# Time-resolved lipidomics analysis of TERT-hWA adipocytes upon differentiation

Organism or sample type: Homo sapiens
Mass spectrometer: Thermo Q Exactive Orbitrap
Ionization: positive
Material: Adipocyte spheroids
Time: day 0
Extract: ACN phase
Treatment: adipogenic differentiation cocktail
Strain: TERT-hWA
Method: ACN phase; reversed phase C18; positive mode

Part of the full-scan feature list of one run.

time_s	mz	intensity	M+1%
1430	845.7992	5.2e4	-
1432	346.0320	5.7e4	-
1432	421.8889	5.4e4	-
1432	253.1204	4.8e4	-
1432	256.1546	4.2e4	-
1435	626.2125	6.7e4	-
1435	538.8003	6.0e4	-
1435	300.2538	5.9e4	-
1435	281.2109	4.7e4	-
1440	295.9426	5.2e4	-
1440	384.3473	4.7e4	-
1443	628.1935	4.9e4	-
1443	329.2301	4.1e4	-
1446	355.1731	5.3e4	-
1448	974.8146	5.4e4	-
1448	367.2099	5.3e4	-
1448	334.2228	4.3e4	-
1451	455.3139	7.7e4	-
1451	672.5262	5.2e4	-
1453	341.0938	5.0e4	-
1453	322.2228	4.7e4	-
1453	263.0819	4.1e4	-
1456	601.4722	5.5e4	-
1456	563.3703	4.8e4	-
1456	274.1713	4.8e4	-
1456	263.1625	4.0e4	-
1456	336.2383	3.8e4	-
1461	402.3580	5.5e4	-
1461	399.1784	5.3e4	-
1467	560.4237	5.5e4	-
1467	830.8085	5.3e4	-
1469	886.7668	5.5e4	-
1469	304.2123	5.4e4	-
1469	803.5438	4.7e4	-
1469	371.8851	4.4e4	-
1472	363.9302	1.1e5	-
1472	439.8723	5.6e4	-
1472	427.2461	5.2e4	-
1472	341.2668	4.7e4	-
1472	279.1938	4.3e4	-
1475	651.8675	1.0e5	-
1475	344.1855	5.0e4	-
1480	327.3819	5.3e4	-
1480	332.9158	4.5e4	-
1480	252.2173	4.1e4	-
1483	357.2038	5.7e4	-
1483	369.2978	4.5e4	-
1483	341.9304	3.9e4	-
1485	297.2791	5.2e4	-
1485	380.2284	4.5e4	-
1488	310.2005	7.2e4	-
1488	351.1782	6.3e4	-
1491	300.1137	5.9e4	-
1491	273.1390	5.1e4	-
1491	252.0506	4.2e4	-
1491	263.1633	4.0e4	-
1496	777.8132	6.8e4	-
1496	316.2122	5.7e4	-
1496	256.1547	5.1e4	-
1498	803.5440	4.6e4	-
1501	601.4719	5.2e4	-
1501	833.2426	4.8e4	-
1504	560.4237	6.0e4	-
1504	555.1771	5.9e4	-
1504	307.1519	4.7e4	-
1504	303.9851	4.4e4	-
1509	309.2838	6.1e4	-
1509	353.1939	6.0e4	-
1512	441.2107	5.9e4	-
1514	420.9686	7.5e4	-
1517	462.1471	8.6e4	-
1517	374.3269	5.9e4	-
1517	257.1748	5.5e4	-
1517	307.3041	5.1e4	-
1517	322.2956	4.8e4	-
1520	339.1783	6.2e4	-
1520	427.2461	5.4e4	-
1520	279.1940	5.2e4	-
1520	307.1892	4.3e4	-
1522	399.1783	5.7e4	-
1525	330.2640	5.7e4	-
1525	638.6570	5.1e4	-
1525	355.1733	4.9e4	-
1528	295.9427	5.2e4	-
1528	297.2792	5.1e4	-
1530	402.3582	5.3e4	-
1530	280.1755	4.5e4	-
1533	312.3628	5.1e4	-
1538	261.1312	6.4e4	-
1538	286.2744	4.4e4	-
1541	300.2537	6.2e4	-
1541	289.1776	5.7e4	-
1543	367.2102	5.9e4	-
1543	286.1652	5.7e4	-
1543	341.2672	5.5e4	-
1543	332.8401	5.4e4	-
1543	322.2229	5.2e4	-
1543	751.5623	4.8e4	-
1546	291.1568	4.8e4	-
1546	439.8725	4.6e4	-
1549	480.8414	1.5e5	-
1549	269.0745	7.3e4	-
1549	305.1722	4.8e4	-
1549	406.2804	4.6e4	-
1551	628.1938	5.8e4	-
1554	407.2795	5.6e4	-
1554	421.8888	4.7e4	-
1562	346.0319	5.9e4	-
1562	284.3314	5.3e4	-
1562	680.8668	5.2e4	-
1562	344.1857	5.1e4	-
1562	670.8379	4.8e4	-
1562	659.5135	4.2e4	-
1567	400.2974	6.3e4	-
1567	336.2383	4.7e4	-
1570	300.1810	6.0e4	-
1570	906.8260	4.3e4	-
1573	355.1731	6.2e4	-
1573	253.1050	6.1e4	-
1575	402.3581	5.6e4	-
1578	258.2068	5.1e4	-
1580	738.8250	4.9e4	-
1583	279.1802	5.9e4	-
1583	387.1361	5.2e4	-
1586	430.1259	4.6e4	-
1588	305.1721	4.8e4	-
1588	585.4762	4.5e4	-
1591	309.2837	6.4e4	-
1591	367.2101	5.2e4	-
1594	256.1548	5.5e4	-
1596	659.5138	6.3e4	-
1596	439.8724	5.7e4	-
1596	670.8379	5.7e4	-
1596	378.3213	5.1e4	-
1596	332.8401	4.5e4	-
1599	272.2587	7.2e4	-
1599	560.4235	5.8e4	-
1599	441.2104	5.7e4	-
1599	278.1602	5.3e4	-
1602	355.1733	5.5e4	-
1602	563.8222	5.5e4	-
1604	339.1784	5.6e4	-
1607	292.1757	5.9e4	-
1607	280.1755	5.2e4	-
1607	300.2168	5.0e4	-
1607	263.1631	4.7e4	-
1612	276.1446	6.1e4	-
1612	311.2947	5.4e4	-
1612	263.0818	5.2e4	-
1615	271.1532	1.1e5	-
1615	283.2261	8.1e4	-
1615	377.3267	8.0e4	-
1615	381.3412	6.6e4	-
1615	365.1938	5.9e4	-
1615	389.2686	5.5e4	-
1618	286.2380	8.5e4	-
1618	377.2689	7.3e4	-
1618	353.2302	6.2e4	-
1618	536.8034	5.7e4	-
1620	288.2172	6.5e4	-
1620	638.6567	5.6e4	-
1620	833.2426	5.4e4	-
1620	300.2537	5.2e4	-
1620	327.3819	5.0e4	-
1623	256.1758	9.6e4	-
1623	330.1701	8.9e4	-
1625	389.3464	9.3e4	-
1625	310.2229	7.9e4	-
1625	301.1635	6.3e4	-
1625	360.2014	5.8e4	-
1625	283.1754	5.7e4	-
1625	289.1776	5.2e4	-
1628	284.2667	1.1e5	-
1628	531.4779	8.8e4	-
1628	371.1014	7.3e4	-
1628	316.2121	6.6e4	-
1628	277.9106	6.3e4	-
1628	328.2484	6.1e4	-
1628	304.2123	6.0e4	-
1628	555.4663	5.5e4	-
1628	391.2637	4.7e4	-
1628	659.5139	4.6e4	-
1631	356.2794	1.5e5	-
1631	332.2067	1.3e5	-
1631	613.1837	6.7e4	-
1631	476.4190	6.5e4	-
1631	323.1821	5.0e4	-
1631	688.2015	5.0e4	-
1633	433.3317	1.2e5	-
1633	666.6878	5.9e4	-
1633	360.2377	5.8e4	-
1633	276.2618	5.7e4	-
1633	601.4718	5.2e4	-
1636	453.3985	9.4e4	-
1636	332.8401	5.7e4	-
1636	524.8346	5.7e4	-
1636	258.2068	5.4e4	-
1636	567.5741	5.2e4	-
1636	285.2060	5.1e4	-
1639	409.3725	8.9e4	-
